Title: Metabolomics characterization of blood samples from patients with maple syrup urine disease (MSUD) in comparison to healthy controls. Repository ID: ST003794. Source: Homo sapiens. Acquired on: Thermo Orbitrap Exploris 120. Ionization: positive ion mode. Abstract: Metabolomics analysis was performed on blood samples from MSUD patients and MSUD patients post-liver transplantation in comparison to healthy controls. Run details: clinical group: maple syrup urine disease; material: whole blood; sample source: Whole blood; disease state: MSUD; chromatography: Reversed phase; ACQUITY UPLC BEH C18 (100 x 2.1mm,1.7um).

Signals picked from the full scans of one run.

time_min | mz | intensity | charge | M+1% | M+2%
0.96 | 90.526 | 2.5e6 | - | - | -
0.98 | 90.526 | 2.6e6 | - | - | -
0.99 | 90.526 | 2.8e6 | - | - | -
1.00 | 79.018 | 1.7e6 | - | - | -
1.01 | 99.512 | 1.7e6 | - | - | -
1.02 | 147.044 | 1.5e6 | 1 | 11 | -
1.03 | 182.081 | 7.6e7 | 1 | 10 | 1
1.03 | 165.055 | 1.4e7 | 1 | 10 | 1
1.03 | 136.076 | 3.1e6 | 1 | 8 | -
1.05 | 202.078 | 2.0e6 | - | - | -
1.06 | 307.083 | 3.3e8 | 2 | 26 | -
1.06 | 183.085 | 4.6e6 | - | - | -
1.07 | 613.159 | 3.9e7 | 1 | 24 | 7
1.07 | 320.091 | 4.4e6 | 1 | 10 | 5
1.07 | 68.129 | 2.1e6 | - | - | -
1.07 | 326.057 | 2.0e6 | 2 | 36 | -
1.07 | 315.080 | 1.6e7 | 1 | 12 | -
1.09 | 183.085 | 3.3e6 | - | - | -
1.09 | 307.073 | 1.9e6 | - | - | -
1.12 | 90.526 | 2.9e6 | - | - | -
1.13 | 158.961 | 1.9e6 | - | - | -
1.14 | 349.118 | 7.7e6 | 1 | 13 | 4
1.14 | 79.018 | 1.9e6 | - | - | -
1.15 | 132.102 | 2.2e7 | - | - | -
1.15 | 86.097 | 4.4e6 | - | - | -
1.16 | 86.097 | 2.1e7 | - | - | -
1.16 | 90.526 | 2.3e6 | - | - | -
1.17 | 132.102 | 1.3e8 | - | - | -
1.17 | 86.097 | 2.7e7 | - | - | -
1.17 | 308.086 | 2.1e6 | - | - | -
1.17 | 86.097 | 2.6e7 | - | - | -
1.21 | 86.097 | 4.4e7 | 1 | 0 | -
1.22 | 87.100 | 2.7e6 | - | - | -
1.22 | 132.102 | 2.3e8 | 1 | 7 | -
1.22 | 86.097 | 4.9e7 | 1 | 0 | -
1.23 | 86.097 | 4.4e7 | - | - | -
1.26 | 79.018 | 1.8e6 | - | - | -
1.26 | 132.102 | 1.6e8 | 1 | 0 | -
1.29 | 86.097 | 2.1e7 | - | - | -
1.30 | 132.102 | 9.7e7 | - | - | -
1.30 | 86.097 | 2.0e7 | - | - | -
1.31 | 90.526 | 2.3e6 | - | - | -
1.32 | 158.961 | 2.3e6 | - | - | -
1.33 | 79.018 | 2.3e6 | - | - | -
1.34 | 86.097 | 2.2e7 | 1 | 8 | -
1.35 | 86.097 | 3.7e7 | 1 | 5 | -
1.36 | 202.078 | 1.7e6 | - | - | -
1.37 | 132.102 | 2.4e8 | 1 | 7 | -
1.37 | 86.097 | 4.5e7 | 1 | 5 | -
1.38 | 133.105 | 1.5e7 | - | - | -
1.39 | 86.097 | 3.4e7 | - | - | -
1.39 | 132.102 | 2.2e8 | - | - | -
1.40 | 86.097 | 3.9e7 | - | - | -
1.42 | 90.526 | 1.8e6 | - | - | -
1.44 | 86.097 | 1.9e7 | - | - | -
1.46 | 90.526 | 1.9e6 | - | - | -
1.48 | 132.102 | 6.9e7 | - | - | -
1.48 | 90.526 | 1.6e6 | - | - | -
1.50 | 158.961 | 2.4e6 | - | - | -
1.51 | 79.018 | 1.7e6 | - | - | -
1.51 | 202.078 | 1.7e6 | - | - | -
1.54 | 266.967 | 1.7e6 | 1 | 4 | -
1.55 | 186.956 | 1.5e6 | 1 | 4 | -
1.56 | 137.046 | 3.1e6 | 1 | 17 | -
1.57 | 327.596 | 3.5e7 | 2 | 28 | -
1.57 | 307.083 | 5.3e7 | 2 | 26 | -
1.57 | 188.115 | 4.8e7 | 2 | 19 | -
1.57 | 241.155 | 3.9e7 | 1 | 13 | -
1.57 | 349.054 | 3.8e7 | 1 | 11 | 1
1.57 | 229.155 | 1.3e7 | 1 | 12 | -
1.57 | 375.224 | 9.0e6 | 1 | 16 | -
1.57 | 219.142 | 8.4e6 | 1 | 5 | -
1.57 | 380.112 | 7.3e6 | 1 | 14 | -
1.57 | 269.088 | 4.9e6 | - | - | -
1.57 | 308.081 | 4.2e6 | 2 | 20 | -
1.57 | 153.066 | 4.0e6 | 1 | 5 | -
1.57 | 376.615 | 3.4e6 | 2 | 32 | -
1.57 | 697.102 | 3.3e6 | - | - | -
1.57 | 260.197 | 3.1e6 | 1 | 13 | -
1.57 | 247.102 | 3.1e6 | 2 | 23 | -
1.57 | 261.145 | 3.0e6 | - | - | -
1.57 | 122.097 | 2.7e6 | - | - | -
1.57 | 328.594 | 2.5e6 | 2 | 32 | -
1.57 | 654.186 | 2.0e6 | - | - | -
1.57 | 245.629 | 1.9e6 | 2 | 22 | -
1.57 | 159.113 | 1.7e6 | - | - | -
1.57 | 613.160 | 4.3e6 | 1 | 21 | -
1.58 | 709.935 | 1.4e7 | - | - | -
1.58 | 828.090 | 1.4e7 | 3 | 76 | -
1.58 | 710.078 | 1.4e7 | - | - | -
1.58 | 710.221 | 1.1e7 | - | - | -
1.58 | 709.792 | 9.8e6 | 1 | 7 | -
1.58 | 827.923 | 9.7e6 | 3 | 136 | -
1.58 | 710.365 | 7.2e6 | - | - | -
1.58 | 621.444 | 6.0e6 | - | - | -
1.58 | 621.319 | 5.8e6 | - | - | -
1.58 | 621.570 | 5.1e6 | - | - | -
1.58 | 621.194 | 4.7e6 | 2 | 58 | -
1.58 | 827.756 | 4.1e6 | - | - | -
1.58 | 195.123 | 3.9e6 | 1 | 7 | -
1.58 | 710.508 | 3.6e6 | - | - | -
1.58 | 709.648 | 3.6e6 | 1 | 37 | -
1.58 | 621.068 | 1.9e6 | - | - | -
1.58 | 99.512 | 1.7e6 | - | - | -
1.58 | 221.092 | 1.6e6 | - | - | -
1.58 | 166.086 | 3.0e8 | 1 | 10 | -
1.58 | 279.686 | 8.7e6 | 2 | 31 | -
1.58 | 209.092 | 4.7e6 | 1 | 9 | -
1.58 | 220.118 | 3.1e6 | 1 | 9 | -
1.58 | 149.060 | 2.1e6 | - | - | -
1.58 | 217.105 | 2.0e6 | - | - | -
1.58 | 450.761 | 1.9e6 | 2 | 36 | -
1.59 | 120.081 | 3.9e7 | 1 | 9 | -
1.59 | 445.139 | 1.3e7 | 1 | 18 | 3
1.59 | 173.128 | 1.0e7 | 1 | 8 | -
1.59 | 90.526 | 2.1e6 | - | - | -
1.59 | 712.220 | 1.8e6 | - | - | -
1.59 | 239.149 | 3.4e6 | 1 | 13 | -
1.59 | 185.128 | 1.8e6 | - | - | -
1.60 | 205.097 | 7.5e7 | 1 | 12 | 1
1.60 | 188.071 | 6.3e7 | 1 | 12 | 1
1.60 | 181.072 | 6.4e6 | 1 | 8 | -
1.60 | 261.145 | 2.5e6 | 1 | 11 | 22
1.60 | 231.170 | 1.9e6 | 1 | 11 | -
1.61 | 952.300 | 3.0e6 | 3 | 268 | -
1.61 | 779.520 | 1.7e7 | - | - | -
1.61 | 779.611 | 1.6e7 | - | - | -
1.61 | 779.702 | 1.5e7 | - | - | -
1.61 | 714.560 | 1.3e7 | 3 | 74 | -
1.61 | 779.429 | 1.2e7 | - | - | -
1.61 | 857.471 | 1.2e7 | - | - | -
1.61 | 857.371 | 1.1e7 | - | - | -
1.61 | 247.144 | 1.0e7 | 1 | 16 | -
1.61 | 779.792 | 1.0e7 | - | - | -
1.61 | 857.571 | 1.0e7 | - | - | -
1.61 | 857.271 | 8.9e6 | 2 | 55 | -
1.61 | 779.338 | 8.8e6 | - | - | -
1.61 | 659.902 | 7.1e6 | - | - | -
1.61 | 952.522 | 6.3e6 | - | - | -
1.61 | 952.411 | 4.9e6 | 3 | 97 | -
1.61 | 779.975 | 4.5e6 | - | - | -
1.61 | 779.247 | 4.4e6 | 1 | 12 | -
1.61 | 714.394 | 3.7e6 | - | - | -
1.61 | 952.856 | 3.5e6 | - | - | -
1.61 | 660.133 | 2.7e6 | - | - | -
1.61 | 857.070 | 2.6e6 | 1 | 28 | -
1.61 | 780.066 | 1.9e6 | - | - | -
1.61 | 857.972 | 1.7e6 | - | - | -
1.61 | 714.727 | 1.6e7 | 1 | 1 | -
1.61 | 714.644 | 1.4e7 | - | - | -
1.61 | 659.749 | 1.0e7 | - | - | -
1.61 | 659.825 | 9.6e6 | - | - | -
1.61 | 714.477 | 8.9e6 | 3 | 154 | -
1.61 | 714.977 | 8.7e6 | 1 | 5 | -
1.61 | 779.884 | 7.7e6 | 1 | 5 | -
1.61 | 659.672 | 7.3e6 | - | - | -
1.61 | 659.979 | 5.8e6 | - | - | -
1.61 | 857.171 | 5.1e6 | 2 | 122 | -
1.61 | 659.595 | 4.8e6 | - | - | -
1.61 | 715.061 | 4.6e6 | - | - | -
1.61 | 660.056 | 3.6e6 | - | - | -
1.61 | 857.872 | 2.9e6 | - | - | -
1.61 | 659.517 | 2.3e6 | - | - | -
1.62 | 694.854 | 2.4e6 | - | - | -
1.62 | 793.976 | 1.5e6 | - | - | -
1.62 | 694.980 | 2.2e6 | - | - | -
1.62 | 695.105 | 2.2e6 | - | - | -
1.62 | 617.871 | 1.5e6 | - | - | -
1.65 | 188.071 | 6.7e6 | - | - | -
1.65 | 195.088 | 4.1e6 | - | - | -
1.65 | 247.144 | 3.0e6 | - | - | -
1.65 | 293.098 | 5.2e6 | 1 | 11 | -
1.65 | 462.191 | 3.1e6 | 1 | 20 | -
1.65 | 905.006 | 2.1e6 | - | - | -
1.65 | 236.168 | 1.9e6 | - | - | -
1.65 | 840.291 | 1.6e6 | - | - | -
1.66 | 361.139 | 4.2e6 | 1 | 21 | -
1.66 | 904.852 | 2.7e6 | - | - | -
1.66 | 469.124 | 2.4e6 | 1 | 22 | -
1.66 | 434.196 | 2.0e6 | 1 | 17 | -
1.66 | 202.078 | 1.8e6 | - | - | -
1.66 | 905.160 | 1.6e6 | - | - | -
1.66 | 904.698 | 1.5e6 | - | - | -
1.66 | 286.201 | 1.6e6 | - | - | -
1.67 | 212.092 | 2.1e6 | - | - | -
1.67 | 186.112 | 1.5e6 | - | - | -
1.68 | 321.131 | 1.8e6 | 1 | 16 | -
1.69 | 299.149 | 2.4e6 | 1 | 15 | -
1.72 | 403.233 | 1.9e6 | 1 | 21 | -
1.76 | 315.134 | 3.4e6 | - | - | -
1.77 | 616.177 | 1.2e7 | 1 | 38 | 8
1.81 | 110.020 | 1.1e7 | - | - | -
1.82 | 166.086 | 1.9e6 | 1 | 10 | -
1.82 | 424.342 | 5.1e6 | 1 | 26 | -
1.82 | 89.507 | 3.1e6 | - | - | -
1.83 | 112.018 | 2.6e6 | - | - | -
1.83 | 427.267 | 1.6e6 | 1 | 27 | -
1.84 | 111.020 | 6.5e6 | - | - | -
1.85 | 110.020 | 1.6e7 | - | - | -
1.85 | 228.196 | 6.4e6 | 1 | 13 | -
1.85 | 98.512 | 1.0e7 | - | - | -
1.86 | 400.342 | 5.9e6 | 1 | 24 | 3
1.86 | 89.507 | 4.5e6 | - | - | -
1.87 | 426.358 | 8.0e6 | 1 | 26 | 3
1.87 | 113.964 | 2.0e6 | - | - | -
1.88 | 331.248 | 2.1e6 | 1 | 20 | -
1.88 | 163.112 | 2.1e6 | 1 | 11 | -
1.88 | 98.512 | 1.1e7 | - | - | -
1.88 | 110.020 | 1.8e7 | - | - | -
1.89 | 428.373 | 4.1e6 | 1 | 24 | -
1.90 | 89.507 | 4.6e6 | - | - | -
1.91 | 158.154 | 3.8e6 | 1 | 10 | -
1.93 | 110.020 | 1.8e7 | - | - | -
1.93 | 432.238 | 8.4e6 | 1 | 27 | 4
1.93 | 387.193 | 3.6e6 | 1 | 20 | -
1.93 | 432.251 | 2.3e6 | 1 | 27 | 15
1.95 | 89.507 | 4.6e6 | - | - | -
1.95 | 369.352 | 2.1e6 | 1 | 30 | -
1.96 | 460.269 | 2.5e7 | 1 | 29 | -
1.96 | 415.212 | 1.1e7 | 1 | 26 | 4
1.96 | 453.168 | 8.7e6 | 1 | 27 | 6
1.96 | 437.194 | 3.9e6 | 1 | 25 | 4
1.97 | 110.020 | 1.7e7 | - | - | -
1.97 | 524.371 | 4.9e6 | - | - | -
1.97 | 473.265 | 1.8e6 | 1 | 30 | 5
2.02 | 195.102 | 2.1e6 | 1 | 12 | -
2.02 | 98.512 | 1.1e7 | - | - | -
2.02 | 102.128 | 3.8e6 | - | - | -
2.03 | 110.020 | 2.2e7 | - | - | -
2.03 | 89.507 | 5.5e6 | - | - | -
2.03 | 74.096 | 5.4e6 | - | - | -
2.03 | 154.990 | 4.0e6 | - | - | -
2.03 | 124.087 | 2.2e6 | - | - | -
2.03 | 184.986 | 1.5e6 | - | - | -
2.04 | 110.020 | 2.2e7 | - | - | -
2.04 | 141.959 | 2.2e6 | - | - | -
2.04 | 182.985 | 6.6e6 | 1 | 5 | -
2.04 | 110.522 | 1.9e6 | - | - | -
2.05 | 98.512 | 1.0e7 | - | - | -
2.05 | 74.096 | 6.3e6 | - | - | -
2.06 | 98.512 | 1.1e7 | - | - | -
2.06 | 544.340 | 1.9e6 | 1 | 33 | -
2.06 | 502.293 | 1.9e6 | 1 | 28 | -
2.07 | 102.128 | 4.8e6 | - | - | -
2.08 | 520.340 | 8.1e6 | 1 | 28 | 4
2.08 | 74.096 | 6.9e6 | - | - | -
2.09 | 101.071 | 1.6e6 | - | - | -
2.10 | 102.128 | 5.0e6 | - | - | -
2.11 | 74.096 | 7.6e6 | - | - | -
2.11 | 306.264 | 1.6e6 | 1 | 14 | -
2.11 | 102.128 | 5.9e6 | - | - | -
2.11 | 184.986 | 2.4e6 | - | - | -
2.12 | 399.251 | 3.3e6 | 1 | 18 | -
2.14 | 74.096 | 7.5e6 | - | - | -
2.15 | 74.097 | 7.0e6 | - | - | -
2.16 | 74.096 | 7.2e6 | - | - | -
2.16 | 81.045 | 2.7e6 | - | - | -
2.19 | 102.128 | 6.3e6 | - | - | -
2.20 | 101.071 | 1.8e6 | - | - | -
2.22 | 124.087 | 3.0e6 | - | - | -
2.22 | 202.078 | 1.6e6 | - | - | -
2.23 | 81.045 | 3.1e6 | - | - | -
2.25 | 682.364 | 2.7e6 | 1 | 39 | 8
2.25 | 74.097 | 7.4e6 | - | - | -
2.26 | 175.034 | 2.5e6 | 1 | 7 | -
2.27 | 80.050 | 3.0e6 | - | - | -
2.27 | 101.071 | 1.9e6 | - | - | -
2.29 | 496.340 | 5.7e6 | 1 | 26 | 4
2.29 | 74.097 | 7.6e6 | - | - | -
2.29 | 110.020 | 5.2e6 | - | - | -
2.30 | 124.087 | 3.3e6 | - | - | -
2.30 | 101.071 | 1.9e6 | - | - | -
2.32 | 74.096 | 8.1e6 | - | - | -
2.32 | 98.512 | 2.9e6 | - | - | -
2.33 | 182.985 | 3.4e6 | 1 | 6 | -
2.33 | 130.159 | 1.8e6 | - | - | -
2.33 | 110.020 | 6.3e6 | - | - | -
2.34 | 74.097 | 8.1e6 | - | - | -
2.34 | 102.128 | 7.1e6 | - | - | -
2.34 | 184.986 | 2.3e6 | - | - | -
2.34 | 144.982 | 4.8e6 | - | - | -
2.34 | 124.087 | 3.4e6 | - | - | -
2.35 | 74.096 | 8.4e6 | - | - | -
2.35 | 146.980 | 2.4e6 | - | - | -
2.35 | 102.128 | 7.0e6 | - | - | -
2.35 | 424.363 | 2.7e6 | 1 | 23 | 4
2.36 | 380.337 | 1.9e6 | 1 | 22 | -
2.37 | 600.469 | 1.7e6 | 1 | 34 | 7
2.37 | 556.442 | 3.2e6 | 1 | 30 | 6
2.38 | 512.416 | 4.8e6 | 1 | 29 | 6
2.38 | 102.128 | 7.2e6 | - | - | -
2.38 | 468.390 | 4.4e6 | 1 | 27 | -
2.39 | 74.096 | 8.5e6 | - | - | -
2.39 | 130.159 | 1.8e6 | - | - | -
2.39 | 74.096 | 8.4e6 | - | - | -
2.41 | 81.045 | 3.5e6 | - | - | -
2.41 | 101.071 | 2.1e6 | - | - | -
2.42 | 80.050 | 3.6e6 | - | - | -
2.42 | 124.087 | 3.5e6 | - | - | -
2.42 | 202.078 | 1.7e6 | - | - | -
2.43 | 101.071 | 2.1e6 | - | - | -
2.44 | 81.045 | 3.5e6 | 1 | 3 | -
2.45 | 570.458 | 1.9e6 | 1 | 30 | 6
2.46 | 526.432 | 3.6e6 | 1 | 28 | 5
2.46 | 483.409 | 1.6e6 | 1 | 18 | -
2.46 | 74.096 | 9.8e6 | - | - | -
2.46 | 102.128 | 7.7e6 | - | - | -
2.46 | 80.050 | 3.8e6 | - | - | -
2.46 | 202.078 | 1.8e6 | - | - | -
2.47 | 438.379 | 6.9e6 | 1 | 26 | 3
2.47 | 482.405 | 5.9e6 | - | - | -
2.47 | 422.384 | 1.7e6 | 1 | 24 | 4
2.47 | 394.353 | 4.3e6 | 1 | 24 | 3
2.47 | 443.334 | 2.1e6 | 1 | 26 | 4
2.48 | 378.358 | 1.7e6 | 1 | 25 | 4
2.48 | 350.326 | 1.5e6 | 1 | 23 | -
2.48 | 80.050 | 3.8e6 | - | - | -
2.49 | 74.096 | 8.3e6 | - | - | -
2.49 | 256.264 | 3.9e6 | 1 | 18 | -
2.50 | 102.128 | 7.5e6 | - | - | -
2.51 | 81.045 | 3.6e6 | - | - | -
2.51 | 124.087 | 3.5e6 | - | - | -
2.52 | 74.096 | 9.3e6 | - | - | -
2.54 | 102.128 | 7.7e6 | - | - | -
2.55 | 74.096 | 9.1e6 | - | - | -
2.55 | 81.045 | 2.9e6 | - | - | -
2.56 | 760.585 | 3.5e6 | 1 | 42 | -
2.56 | 786.602 | 2.2e6 | 1 | 47 | -
2.56 | 703.576 | 2.1e6 | 1 | 45 | -
2.56 | 101.071 | 1.7e6 | - | - | -
2.56 | 102.128 | 7.7e6 | - | - | -
2.57 | 74.096 | 8.7e6 | - | - | -
2.59 | 74.096 | 9.4e6 | - | - | -
2.59 | 88.112 | 1.7e6 | - | - | -
2.60 | 130.159 | 1.8e6 | - | - | -
2.61 | 408.368 | 2.2e6 | 1 | 23 | 3
2.61 | 74.097 | 9.4e6 | - | - | -
2.61 | 102.128 | 8.2e6 | - | - | -
2.61 | 101.071 | 1.7e6 | - | - | -
2.61 | 202.078 | 1.7e6 | - | - | -
2.61 | 452.395 | 1.6e6 | 1 | 26 | -
2.62 | 102.128 | 7.5e6 | - | - | -
2.62 | 80.050 | 3.7e6 | - | - | -
2.62 | 124.087 | 3.3e6 | - | - | -
2.62 | 101.071 | 1.6e6 | - | - | -
2.63 | 102.128 | 7.9e6 | - | - | -
2.63 | 80.050 | 3.7e6 | - | - | -
2.63 | 88.112 | 1.8e6 | - | - | -
2.65 | 81.045 | 4.1e6 | - | - | -
2.65 | 124.087 | 3.8e6 | - | - | -
2.65 | 74.096 | 9.7e6 | - | - | -
2.67 | 80.050 | 3.6e6 | 1 | 4 | -
2.68 | 102.128 | 7.9e6 | - | - | -
2.68 | 124.087 | 3.2e6 | - | - | -
2.69 | 74.096 | 1.0e7 | - | - | -
2.70 | 80.050 | 3.6e6 | - | - | -
2.71 | 780.553 | 4.3e6 | 1 | 49 | -
2.72 | 81.045 | 4.2e6 | - | - | -
2.72 | 80.050 | 3.7e6 | - | - | -
2.73 | 758.570 | 1.0e7 | 1 | 46 | -
2.74 | 74.096 | 1.0e7 | - | - | -
2.74 | 130.159 | 1.7e6 | - | - | -
2.75 | 74.097 | 9.7e6 | - | - | -
2.76 | 102.128 | 7.6e6 | - | - | -
2.77 | 74.096 | 1.0e7 | - | - | -
2.79 | 102.128 | 8.0e6 | - | - | -
2.79 | 80.050 | 3.1e6 | - | - | -
2.79 | 124.087 | 3.0e6 | - | - | -
2.80 | 74.096 | 1.1e7 | - | - | -
2.81 | 74.096 | 1.0e7 | - | - | -
2.83 | 124.087 | 3.8e6 | - | - | -
2.83 | 74.097 | 1.1e7 | - | - | -
2.83 | 80.050 | 3.4e6 | - | - | -
2.83 | 88.112 | 1.6e6 | - | - | -
2.84 | 102.128 | 8.2e6 | - | - | -
2.84 | 130.159 | 1.7e6 | - | - | -
2.85 | 81.045 | 3.1e6 | - | - | -
2.86 | 74.096 | 1.1e7 | - | - | -
2.86 | 102.128 | 8.3e6 | - | - | -
2.86 | 144.982 | 3.0e6 | - | - | -
2.86 | 81.045 | 3.9e6 | - | - | -
2.87 | 102.128 | 8.0e6 | - | - | -
2.88 | 102.128 | 7.4e6 | - | - | -
2.88 | 74.096 | 1.1e7 | - | - | -
2.89 | 102.128 | 8.0e6 | - | - | -
2.89 | 124.087 | 3.5e6 | - | - | -
2.90 | 81.045 | 3.4e6 | - | - | -
2.90 | 80.050 | 3.0e6 | - | - | -
2.91 | 124.087 | 3.4e6 | - | - | -
2.92 | 74.096 | 1.1e7 | - | - | -
2.93 | 102.128 | 8.2e6 | - | - | -
2.94 | 74.096 | 1.1e7 | - | - | -
2.94 | 102.128 | 7.9e6 | - | - | -
2.96 | 124.087 | 3.3e6 | - | - | -
2.96 | 102.128 | 8.1e6 | - | - | -
2.97 | 74.096 | 1.1e7 | - | - | -
2.97 | 102.128 | 8.0e6 | - | - | -
2.97 | 202.078 | 1.7e6 | - | - | -
2.98 | 124.087 | 3.6e6 | - | - | -
2.99 | 81.045 | 4.0e6 | - | - | -
